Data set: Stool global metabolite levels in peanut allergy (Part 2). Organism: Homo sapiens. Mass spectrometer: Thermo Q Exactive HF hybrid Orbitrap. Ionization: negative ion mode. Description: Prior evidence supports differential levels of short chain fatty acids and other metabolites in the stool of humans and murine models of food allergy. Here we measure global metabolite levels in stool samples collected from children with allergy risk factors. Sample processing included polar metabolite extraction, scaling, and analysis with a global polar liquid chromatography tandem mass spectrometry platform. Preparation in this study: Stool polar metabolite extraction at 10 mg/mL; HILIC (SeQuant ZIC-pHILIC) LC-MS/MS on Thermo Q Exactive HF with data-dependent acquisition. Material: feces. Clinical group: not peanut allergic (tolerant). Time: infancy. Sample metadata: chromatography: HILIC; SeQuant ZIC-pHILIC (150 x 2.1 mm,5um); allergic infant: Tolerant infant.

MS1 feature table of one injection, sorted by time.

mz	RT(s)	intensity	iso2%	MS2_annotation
174.985	5	7.0e5	-
91.003	6	5.2e6	-
130.086	8	5.4e6	-
116.071	8	3.9e6	-
176.071	8	3.9e6	-
96.969	8	9.6e5	-
125.035	8	7.0e5	10
161.045	8	5.4e5	-
102.055	8	4.9e5	-
255.233	8	4.8e5	-
89.008	8	4.3e5	-
135.044	8	3.1e5	-
128.035	8	2.9e5	-
111.019	9	3.7e6	2
88.039	9	3.4e6	-
87.044	9	3.2e6	22
101.060	9	1.8e6	-
84.008	9	1.5e6	-
73.028	9	1.0e6	-
157.123	9	6.1e5	-
115.076	9	5.7e5	13
91.039	9	5.1e5	-
143.107	9	5.1e5	-
233.166	18	1.6e6	-
219.175	90	1.2e6	-
93.033	90	4.0e5	-
91.021	143	2.5e6	-
144.975	143	7.2e5	-
146.965	143	6.1e5	-
166.054	143	5.5e5	2
188.939	144	4.6e5	-
100.985	146	1.1e6	-
94.980	152	1.6e6	-
465.304	160	3.5e5	3
280.125	165	8.3e5	-
294.620	167	1.4e6	-
339.200	167	3.6e5	-
283.264	168	8.5e6	1
311.169	168	4.9e6	3
297.153	168	3.9e6	3
325.184	168	1.6e6	5	C18H29O3S-
288.122	168	6.2e5	-
307.130	168	5.3e5	-
309.280	168	3.8e5	-
301.627	168	3.3e5	-
365.164	168	3.2e5	-
241.117	169	9.0e5	-
281.249	172	3.3e7	1
255.233	172	1.4e7	1
308.137	172	7.5e5	-
279.233	173	1.2e7	-
277.218	173	6.3e6	-
241.217	173	1.0e6	-
411.184	173	4.9e5	-
397.205	173	4.6e5	-
315.127	173	4.0e5	-
227.201	173	4.0e5	-
253.217	173	3.1e5	-
316.134	173	2.8e5	-
299.259	174	1.6e7	1
297.244	174	1.2e7	-
295.228	174	1.1e7	-
293.213	174	4.8e6	-
515.305	174	1.0e6	-
248.080	174	9.4e5	-
279.614	174	6.6e5	-
356.117	174	6.0e5	-
291.197	174	5.5e5	-
513.289	174	4.1e5	-
305.675	174	3.0e5	-
309.207	176	7.8e6	-
307.192	176	1.4e6	-
257.176	176	1.1e6	-
249.115	176	5.8e5	-
413.200	176	4.9e5	-
239.120	176	4.0e5	-
241.072	176	3.4e5	-
240.128	176	3.3e5	-
292.668	176	2.9e5	-
311.223	178	8.0e6	-
238.077	178	3.7e6	-
199.170	178	2.6e6	-
271.228	178	1.3e6	-
227.110	178	1.0e6	-
241.181	178	6.2e5	-
239.085	178	3.4e5	-
226.173	178	3.0e5	-
269.213	178	3.0e5	-
226.112	180	3.4e7	-
315.254	180	3.9e6	-
453.231	180	1.5e6	-
323.186	180	7.1e5	-
238.579	180	5.2e5	-
239.165	180	4.2e5	-
254.125	180	3.5e5	-
313.239	182	3.8e6	-
274.141	182	1.0e6	-
225.104	182	8.4e5	-
233.120	182	4.6e5	-
427.179	182	4.2e5	-
